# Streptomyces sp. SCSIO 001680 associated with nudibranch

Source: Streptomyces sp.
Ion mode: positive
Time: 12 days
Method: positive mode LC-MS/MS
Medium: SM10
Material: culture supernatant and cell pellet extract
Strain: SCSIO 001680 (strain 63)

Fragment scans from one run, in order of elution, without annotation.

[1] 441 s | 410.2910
393.265: 1.000, 361.243: 0.597, 333.250: 0.527, 110.136: 0.489, 291.210: 0.280, 319.200: 0.136
334.254: 0.129, 302.234: 0.124, 195.136: 0.093, 410.290: 0.090

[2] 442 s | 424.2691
424.269: 1.000, 316.211: 0.284, 242.150: 0.211, 284.190: 0.159, 392.246: 0.108, 256.200: 0.064
210.142: 0.058, 179.130: 0.054, 246.217: 0.047, 274.170: 0.045

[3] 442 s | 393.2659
393.265: 1.000, 110.136: 0.793, 361.242: 0.754, 333.251: 0.492, 291.209: 0.268, 319.201: 0.247
376.273: 0.234, 195.137: 0.143, 326.231: 0.120, 334.254: 0.118

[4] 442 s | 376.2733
376.273: 1.000, 292.226: 0.138, 209.169: 0.130, 302.208: 0.129, 275.202: 0.089, 218.167: 0.078
125.140: 0.032

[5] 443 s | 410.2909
393.265: 1.000, 361.242: 0.593, 333.250: 0.506, 110.135: 0.461, 291.210: 0.267, 319.201: 0.145
302.234: 0.129, 334.253: 0.122, 195.135: 0.095, 410.291: 0.091

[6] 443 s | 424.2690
424.268: 1.000, 316.211: 0.273, 242.150: 0.208, 284.189: 0.163, 392.244: 0.100, 256.199: 0.050
210.143: 0.048, 246.217: 0.045, 214.162: 0.042, 179.129: 0.042

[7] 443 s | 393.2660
393.265: 1.000, 110.136: 0.750, 361.242: 0.720, 333.251: 0.439, 291.209: 0.277, 376.273: 0.217
319.201: 0.208, 195.136: 0.114, 334.253: 0.111, 209.148: 0.071

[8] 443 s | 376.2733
376.272: 1.000, 292.226: 0.168, 209.168: 0.164, 302.208: 0.121, 275.201: 0.085, 126.123: 0.035

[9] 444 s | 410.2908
393.265: 1.000, 361.242: 0.571, 333.250: 0.528, 110.135: 0.458, 291.209: 0.266, 319.200: 0.130
334.253: 0.123, 302.233: 0.109, 410.290: 0.091, 195.135: 0.089

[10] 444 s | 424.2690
424.268: 1.000, 316.211: 0.292, 242.150: 0.201, 284.189: 0.161, 392.245: 0.106, 256.199: 0.056
179.130: 0.050, 186.138: 0.048, 210.142: 0.048, 214.161: 0.045

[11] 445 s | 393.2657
393.265: 1.000, 110.135: 0.679, 361.242: 0.659, 333.251: 0.417, 291.210: 0.259, 376.272: 0.197
319.201: 0.183, 195.135: 0.129, 326.230: 0.100, 334.255: 0.095

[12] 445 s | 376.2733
376.273: 1.000, 292.225: 0.166, 209.168: 0.164, 302.209: 0.163, 275.200: 0.098, 218.167: 0.090
125.139: 0.030

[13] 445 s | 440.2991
440.298: 1.000, 332.240: 0.975, 300.219: 0.850, 408.275: 0.694, 376.252: 0.576, 226.158: 0.361
256.200: 0.292, 258.179: 0.226, 179.129: 0.214, 230.225: 0.132

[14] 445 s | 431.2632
431.262: 1.000, 399.239: 0.152, 179.129: 0.114, 357.198: 0.062, 381.231: 0.050, 267.188: 0.047
163.140: 0.047, 323.201: 0.028, 209.193: 0.026

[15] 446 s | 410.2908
393.265: 1.000, 361.242: 0.582, 333.250: 0.513, 110.135: 0.432, 291.209: 0.274, 394.268: 0.256
319.200: 0.134, 334.253: 0.127, 195.135: 0.086, 302.234: 0.081

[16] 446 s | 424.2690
424.268: 1.000, 316.211: 0.276, 242.150: 0.176, 284.189: 0.142, 392.245: 0.096, 256.199: 0.054
210.142: 0.051, 214.162: 0.044, 274.170: 0.041, 179.130: 0.041

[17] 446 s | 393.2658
393.265: 1.000, 110.135: 0.711, 361.242: 0.671, 333.250: 0.427, 291.209: 0.260, 319.200: 0.207
195.135: 0.111, 376.273: 0.108, 334.254: 0.098, 326.230: 0.092

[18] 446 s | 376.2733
376.272: 1.000, 292.225: 0.174, 209.168: 0.142, 302.208: 0.138, 218.167: 0.068, 125.139: 0.032

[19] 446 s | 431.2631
431.262: 1.000, 399.239: 0.127, 179.129: 0.124, 357.197: 0.070, 267.187: 0.055, 147.114: 0.055
209.195: 0.039, 119.157: 0.023

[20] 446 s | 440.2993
440.298: 1.000, 332.240: 0.940, 300.218: 0.830, 408.274: 0.749, 376.251: 0.645, 226.159: 0.436
256.199: 0.297, 258.178: 0.284, 179.130: 0.226, 230.226: 0.177

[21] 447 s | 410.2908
393.265: 1.000, 361.242: 0.542, 333.250: 0.494, 110.135: 0.350, 394.268: 0.274, 291.209: 0.238
362.245: 0.137, 319.200: 0.121, 334.253: 0.117, 195.135: 0.075

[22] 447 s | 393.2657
393.265: 1.000, 361.242: 0.677, 110.135: 0.647, 333.250: 0.433, 291.209: 0.262, 319.200: 0.202
334.253: 0.111, 195.136: 0.111, 326.230: 0.096, 292.213: 0.063

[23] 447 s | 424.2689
424.268: 1.000, 316.211: 0.266, 242.150: 0.183, 284.189: 0.158, 392.245: 0.094, 179.130: 0.052
210.142: 0.051, 246.216: 0.051, 256.199: 0.051, 186.137: 0.042

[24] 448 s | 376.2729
376.272: 1.000, 292.226: 0.157, 302.208: 0.151, 209.168: 0.149, 275.202: 0.085, 218.166: 0.067
125.138: 0.041

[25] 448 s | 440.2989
440.298: 1.000, 332.239: 0.885, 300.218: 0.752, 408.275: 0.675, 376.251: 0.476, 226.158: 0.318
256.199: 0.285, 179.129: 0.260, 258.178: 0.242, 198.171: 0.102

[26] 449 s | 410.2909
393.265: 1.000, 361.242: 0.564, 333.250: 0.504, 110.135: 0.354, 394.268: 0.283, 291.209: 0.253
362.245: 0.145, 319.200: 0.121, 334.253: 0.118, 326.230: 0.075

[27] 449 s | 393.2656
393.265: 1.000, 361.242: 0.663, 110.136: 0.627, 333.250: 0.411, 291.210: 0.231, 319.201: 0.198
195.136: 0.117, 334.253: 0.103, 326.230: 0.100, 349.244: 0.057

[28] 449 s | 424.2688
424.268: 1.000, 316.211: 0.252, 242.150: 0.206, 284.189: 0.160, 179.130: 0.116, 392.245: 0.106
246.217: 0.098, 204.180: 0.059, 256.199: 0.047, 186.137: 0.043

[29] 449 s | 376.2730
376.272: 1.000, 292.226: 0.182, 209.169: 0.158, 302.208: 0.127, 275.201: 0.091, 218.166: 0.086
125.139: 0.034

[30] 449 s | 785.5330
393.265: 1.000, 410.290: 0.695, 333.250: 0.393, 361.242: 0.291, 110.135: 0.255, 291.209: 0.110
349.242: 0.033
